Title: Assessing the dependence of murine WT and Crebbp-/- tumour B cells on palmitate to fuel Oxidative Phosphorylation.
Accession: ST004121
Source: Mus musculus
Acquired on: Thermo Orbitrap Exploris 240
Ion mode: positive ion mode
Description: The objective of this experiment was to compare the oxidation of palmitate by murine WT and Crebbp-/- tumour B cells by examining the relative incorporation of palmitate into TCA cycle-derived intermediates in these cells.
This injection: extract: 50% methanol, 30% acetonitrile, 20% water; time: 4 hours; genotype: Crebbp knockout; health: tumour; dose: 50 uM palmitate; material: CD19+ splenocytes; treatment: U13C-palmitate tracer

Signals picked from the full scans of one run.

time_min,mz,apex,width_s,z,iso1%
1.59,396.169,2.7e5,7,-,-
1.59,585.317,2.5e5,6,-,-
1.59,198.124,2.4e5,6,-,-
1.59,210.112,2.2e5,16,-,-
1.59,312.144,2.0e5,5,-,-
1.59,302.196,1.8e5,4,-,-
1.59,208.133,1.4e5,31,-,-
1.61,280.121,5.6e5,7,-,-
1.61,359.316,4.1e5,25,-,-
1.61,214.102,2.5e5,19,-,-
1.61,524.216,2.4e5,7,-,-
1.61,281.150,2.2e5,7,-,-
1.61,206.139,2.2e5,10,-,-
1.61,182.190,2.0e5,5,-,-
1.61,326.160,1.9e5,5,-,-
1.61,533.222,1.8e5,6,-,-
1.61,113.071,1.5e5,20,-,-
1.61,198.112,1.4e5,12,-,-
1.61,610.264,1.3e5,4,-,-
1.61,97.991,1.3e5,11,-,-
1.61,157.097,1.1e5,16,-,-
1.61,227.139,1.1e5,7,-,-
1.63,385.197,3.5e5,8,-,-
1.63,213.101,3.3e5,6,-,-
1.63,160.097,2.6e5,18,-,-
1.63,330.155,2.2e5,7,-,-
1.63,154.086,1.6e5,9,-,-
1.63,299.160,1.6e5,12,-,-
1.63,532.721,1.5e5,6,-,-
1.63,521.217,1.5e5,7,-,-
1.63,554.734,1.4e5,8,-,-
1.63,384.213,1.4e5,8,-,-
1.63,429.198,1.2e5,9,-,-
1.63,338.342,1.1e5,13,-,-
1.63,731.578,1.1e5,9,-,-
1.63,317.171,1.1e5,13,-,-
1.64,231.134,3.7e5,19,-,-
1.64,246.170,2.6e5,6,-,-
1.64,246.134,2.5e5,9,-,-
1.64,615.262,2.1e5,8,-,-
1.64,381.298,1.9e5,7,-,-
1.64,220.133,1.7e5,11,-,-
1.64,421.201,1.5e5,12,-,-
1.64,142.086,1.5e5,7,-,-
1.64,742.654,1.4e5,6,-,-
1.66,213.095,9.6e5,20,-,-
1.66,151.097,6.4e5,25,-,-
1.66,213.123,4.8e5,21,-,-
1.66,222.113,4.2e5,22,-,-
1.66,86.060,3.9e5,24,-,-
1.66,353.266,2.2e5,9,-,-
1.66,193.095,2.0e5,10,-,-
1.66,187.108,2.0e5,13,-,-
1.66,152.047,1.4e5,21,-,-
1.66,202.107,1.3e5,7,-,-
1.66,659.288,1.2e5,8,-,-
1.66,223.144,1.1e5,20,-,-
1.66,419.316,9.2e4,55,-,-
1.66,139.018,8.7e4,21,-,-
1.67,168.123,2.4e5,11,-,-
1.67,867.341,1.9e5,15,-,-
1.67,439.211,1.2e5,11,-,-
1.67,770.684,1.0e5,8,-,-
1.67,235.077,9.6e4,6,-,-
1.69,382.201,7.7e5,14,1,18
1.69,276.181,4.1e5,6,-,-
1.69,232.154,2.9e5,6,-,-
1.69,386.378,1.5e5,14,-,-
1.69,251.054,1.1e5,9,-,-
1.69,173.117,9.2e4,14,-,-
1.70,235.080,6.7e5,26,-,-
1.70,212.104,4.3e5,13,-,-
1.70,282.201,4.1e5,6,-,-
1.70,212.084,3.4e5,6,-,-
1.70,120.066,1.8e5,19,-,-
1.70,212.081,1.5e5,10,-,-
1.70,129.066,1.1e5,18,-,-
1.70,249.123,8.7e4,5,-,-
1.72,370.355,9.1e5,16,-,-
1.72,213.092,3.6e5,23,-,-
1.72,156.081,2.2e5,20,-,-
1.72,212.052,1.6e5,19,-,-
1.72,139.050,8.6e4,6,-,-
1.72,469.705,8.6e4,7,-,-
1.72,868.345,8.0e4,11,-,-
1.72,705.563,7.9e4,7,-,-
1.72,184.073,6.8e4,7,-,-
1.73,172.097,1.1e6,17,-,-
1.73,212.100,6.6e5,21,-,-
1.73,236.073,4.3e5,25,-,-
1.73,216.066,2.5e5,18,-,-
1.73,461.139,1.9e5,13,-,-
1.73,130.086,1.6e5,15,-,-
1.73,102.055,1.5e5,22,-,-
1.73,323.175,1.2e5,14,-,-
1.73,252.049,9.6e4,18,-,-
1.73,119.070,7.5e4,10,-,-
1.75,212.090,8.2e5,14,-,-
1.75,401.195,1.3e5,13,-,-
1.75,128.082,1.1e5,27,-,-
